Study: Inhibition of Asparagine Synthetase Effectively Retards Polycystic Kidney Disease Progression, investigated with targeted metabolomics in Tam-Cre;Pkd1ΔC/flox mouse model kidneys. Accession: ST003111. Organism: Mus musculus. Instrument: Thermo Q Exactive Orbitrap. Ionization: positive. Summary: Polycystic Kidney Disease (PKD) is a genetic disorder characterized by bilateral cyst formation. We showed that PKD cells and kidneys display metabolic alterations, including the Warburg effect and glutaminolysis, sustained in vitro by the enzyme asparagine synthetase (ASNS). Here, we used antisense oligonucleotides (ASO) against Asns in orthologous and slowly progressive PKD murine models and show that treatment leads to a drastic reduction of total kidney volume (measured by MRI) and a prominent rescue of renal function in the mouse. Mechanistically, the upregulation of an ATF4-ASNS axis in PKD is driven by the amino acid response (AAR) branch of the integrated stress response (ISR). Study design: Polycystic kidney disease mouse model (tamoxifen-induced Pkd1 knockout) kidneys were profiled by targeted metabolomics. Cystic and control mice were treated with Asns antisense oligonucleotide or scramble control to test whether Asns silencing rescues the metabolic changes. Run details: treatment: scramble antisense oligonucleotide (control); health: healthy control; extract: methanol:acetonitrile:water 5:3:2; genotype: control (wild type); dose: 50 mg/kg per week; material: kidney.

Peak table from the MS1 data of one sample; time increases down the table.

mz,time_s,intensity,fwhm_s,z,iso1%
70.065,188,3.1e5,1,-,-
125.107,188,1.8e5,2,-,-
140.118,188,1.5e5,2,-,-
101.108,188,1.2e5,2,-,-
181.145,188,1.1e5,2,-,-
154.134,188,1.1e5,2,-,-
166.134,188,9.4e4,1,-,-
180.124,188,8.0e4,1,-,-
139.123,188,7.0e4,1,-,-
164.118,188,6.8e4,3,-,-
110.522,189,1.7e5,8,-,-
733.519,189,1.5e5,2,2,84
711.505,190,1.3e5,2,2,77
328.321,190,3.0e5,2,1,18
87.092,191,1.1e6,2,-,-
163.098,191,9.0e5,3,-,-
98.512,191,5.9e5,9,-,-
689.492,191,1.5e5,2,2,75
568.340,191,4.4e5,9,1,32
746.526,191,7.7e4,2,2,74
667.479,192,1.7e5,2,2,74
188.093,192,1.4e5,1,-,-
200.093,192,1.4e5,1,-,-
176.093,192,1.0e5,1,-,-
179.093,192,5.5e5,9,-,-
724.513,193,9.3e4,2,2,62
645.466,193,2.3e5,2,2,66
590.322,193,9.2e4,8,-,-
110.020,194,1.3e6,1,-,-
623.453,194,2.1e5,2,2,75
680.487,194,8.9e4,2,2,80
702.500,194,7.4e4,2,2,96
110.020,195,1.5e6,1,-,-
601.440,195,2.1e5,2,2,58
628.195,195,2.1e5,2,1,53
104.107,195,9.9e4,1,-,-
603.917,195,7.4e4,2,2,47
554.463,195,6.9e4,2,-,-
111.020,196,5.0e5,8,-,-
388.394,196,1.1e5,12,-,-
110.522,196,1.1e5,2,-,-
579.426,196,1.8e5,2,2,67
658.474,196,7.8e4,2,2,60
100.063,196,2.7e5,3,-,-
87.092,196,1.5e6,1,-,-
70.065,196,4.5e5,1,-,-
610.184,197,2.5e5,14,1,51
557.413,197,2.1e5,2,2,73
559.891,197,9.2e4,2,2,48
163.098,197,9.2e5,2,-,-
344.262,198,1.9e6,3,1,21
535.400,198,1.8e5,3,2,65
427.339,198,1.7e5,3,1,22
422.384,198,1.7e5,4,1,29
110.522,198,1.2e5,2,-,-
166.134,199,8.0e4,3,-,-
179.093,199,4.9e5,3,-,-
515.865,199,6.7e4,2,2,59
513.387,200,2.0e5,2,2,53
97.076,200,1.5e6,1,1,4
126.103,200,9.6e5,1,-,-
99.092,200,4.2e5,1,-,-
370.277,200,1.1e5,3,1,23
87.092,200,1.5e6,1,-,-
110.071,200,1.4e6,6,-,-
151.098,200,3.7e5,4,1,6
129.066,200,3.6e5,1,-,-
115.087,200,1.4e5,1,-,-
170.092,200,1.0e5,9,-,-
491.374,201,1.6e5,2,2,59
612.181,201,8.9e4,14,1,50
163.098,201,8.9e5,3,-,-
469.361,202,8.4e4,2,2,37
197.103,202,1.1e5,10,-,-
70.065,203,4.9e5,1,-,-
738.507,203,1.2e5,20,-,-
140.082,204,1.6e6,4,-,-
142.098,204,1.6e5,3,-,-
596.408,204,7.7e4,2,2,98
72.081,205,1.9e5,14,-,-
121.064,205,1.6e5,3,-,-
123.055,205,7.6e4,4,-,-
97.076,205,1.2e6,3,-,-
109.076,205,2.3e5,9,-,-
140.118,205,2.2e5,3,-,-
152.118,205,2.2e5,3,-,-
125.107,205,2.2e5,3,-,-
193.145,205,8.5e4,1,-,-
139.098,205,8.3e4,2,-,-
539.162,206,3.7e5,7,-,-
454.293,206,3.4e5,9,1,20
256.263,206,7.3e4,2,-,-
557.095,206,9.3e4,6,1,40
574.395,206,7.7e4,3,2,57
538.162,207,1.1e6,8,-,-
541.121,207,1.3e5,7,-,-
540.159,207,1.2e5,7,1,29
123.079,208,1.7e6,2,-,-
122.071,208,7.9e5,4,-,-
95.061,208,7.7e5,4,1,4
